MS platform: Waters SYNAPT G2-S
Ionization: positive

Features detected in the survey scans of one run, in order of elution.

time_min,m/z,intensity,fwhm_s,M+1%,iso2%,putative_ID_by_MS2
4.26,439.100,2.3e4,62,22,5,C17H20N4O8P+
4.26,348.069,2.2e4,62,14,-,C10H15N5O7P+
4.26,217.104,1.9e4,17,-,-,
4.32,368.093,6.2e4,14,-,-,
4.32,252.072,4.5e4,17,-,-,C9H10N5O4+
4.32,390.075,3.1e4,14,-,-,
4.32,400.116,2.3e4,21,-,-,C16H22N3O7S+
4.32,239.052,2.2e4,14,-,-,
4.40,188.071,8.7e5,16,10,1,
4.40,146.060,4.7e5,16,-,-,
4.40,144.081,1.4e5,16,-,-,
4.40,118.065,1.3e5,16,-,-,
4.40,170.060,5.8e4,16,-,-,
4.40,786.160,4.1e4,50,32,9,
4.40,227.079,4.0e4,16,-,-,
4.40,249.060,3.6e4,21,-,-,
4.40,808.142,2.8e4,50,35,10,
4.40,159.091,2.5e4,16,-,-,
4.40,130.065,1.0e4,12,-,-,
4.40,243.044,9.7e3,16,-,-,
4.46,261.130,3.5e4,12,-,-,
4.52,664.168,8.6e5,12,23,12,
4.52,686.150,2.6e5,12,23,-,
4.52,702.116,4.7e4,16,-,-,
4.52,708.131,3.8e4,16,-,-,
4.52,283.600,3.8e4,12,-,-,
4.52,351.561,3.6e4,16,-,-,
4.52,717.079,3.0e4,12,-,-,
4.52,130.050,1.9e4,16,-,-,
4.52,739.062,1.0e4,16,-,-,
4.61,417.244,2.6e5,21,-,-,C17H33N6O6+
4.61,457.136,1.0e5,12,-,-,
4.67,593.058,3.2e4,17,-,-,
4.67,592.806,2.4e4,17,76,-,
4.67,615.346,1.4e4,17,59,-,
4.67,528.821,1.4e4,17,59,-,
4.67,410.567,1.2e4,17,-,-,
4.67,819.382,1.1e4,25,-,-,
4.89,530.280,1.4e4,35,-,-,
4.95,290.159,1.1e5,12,-,-,
4.95,304.175,9.8e4,17,-,-,
5.02,675.773,4.4e4,16,81,-,
5.02,664.782,4.2e4,16,77,-,
5.02,207.113,1.8e4,12,-,-,
5.02,687.772,1.7e4,12,68,-,
5.02,410.901,1.7e4,25,-,-,
5.02,626.337,1.1e4,21,-,-,
5.10,261.144,4.5e4,12,-,-,
5.10,132.102,2.8e4,12,-,-,
5.10,283.126,2.0e4,12,-,-,
5.24,136.062,1.3e5,22,-,-,C5H6N5+
5.24,298.096,1.2e5,22,-,-,
5.31,305.157,5.5e4,17,-,-,
5.39,622.321,2.0e4,16,-,-,
5.39,622.571,1.4e4,16,-,-,
5.45,279.685,1.6e4,21,45,-,
5.45,654.335,1.2e4,12,-,-,
5.60,295.093,1.4e4,16,-,-,
5.66,246.169,1.9e4,30,-,-,
5.74,305.157,8.3e4,17,-,-,
5.80,494.015,1.1e4,33,-,-,
5.80,493.765,1.1e4,21,64,-,
5.88,622.321,2.0e4,17,-,-,
5.95,432.085,6.8e4,12,-,-,
5.95,786.161,2.7e4,26,32,-,
5.95,439.099,2.0e4,35,19,-,
5.95,348.069,1.8e4,26,12,-,
5.95,808.142,1.6e4,26,30,-,
5.95,136.062,1.1e4,26,-,-,
5.95,307.079,9.3e3,56,26,-,
6.01,654.335,1.1e4,25,-,-,
6.01,678.288,9.4e3,16,-,-,
6.09,435.205,2.4e4,17,-,-,
6.09,684.673,1.2e4,17,114,-,
6.23,457.110,2.4e4,14,-,-,C17H22N4O9P+
6.23,479.092,1.1e4,14,-,-,
6.30,285.097,1.9e4,56,19,-,
6.44,327.200,9.0e4,12,-,-,
6.44,789.380,1.4e4,21,-,-,
6.44,767.398,1.2e4,16,-,-,
6.65,685.005,9.8e3,14,-,-,
6.87,767.398,9.4e3,17,-,-,
6.94,777.879,2.8e4,38,55,-,
6.94,777.628,1.7e4,30,142,-,
6.94,498.279,1.3e4,16,-,-,
6.94,630.723,1.2e4,17,-,-,
7.00,371.226,1.1e5,21,-,-,
7.00,393.208,1.1e5,21,-,-,
7.23,234.149,2.8e4,17,-,-,C14H20NO2+
7.29,758.968,6.1e4,25,-,-,
7.29,758.768,5.9e4,25,9,-,
7.29,605.307,4.9e4,30,-,-,
7.29,759.168,4.6e4,30,-,-,
7.29,758.567,3.2e4,25,38,-,
7.29,759.368,2.9e4,33,-,-,
7.29,616.298,1.7e4,17,35,12,
7.58,679.062,2.0e5,26,-,-,
7.58,709.930,1.8e5,26,-,-,
7.58,679.205,1.8e5,30,-,-,
7.58,710.073,1.7e5,26,-,-,
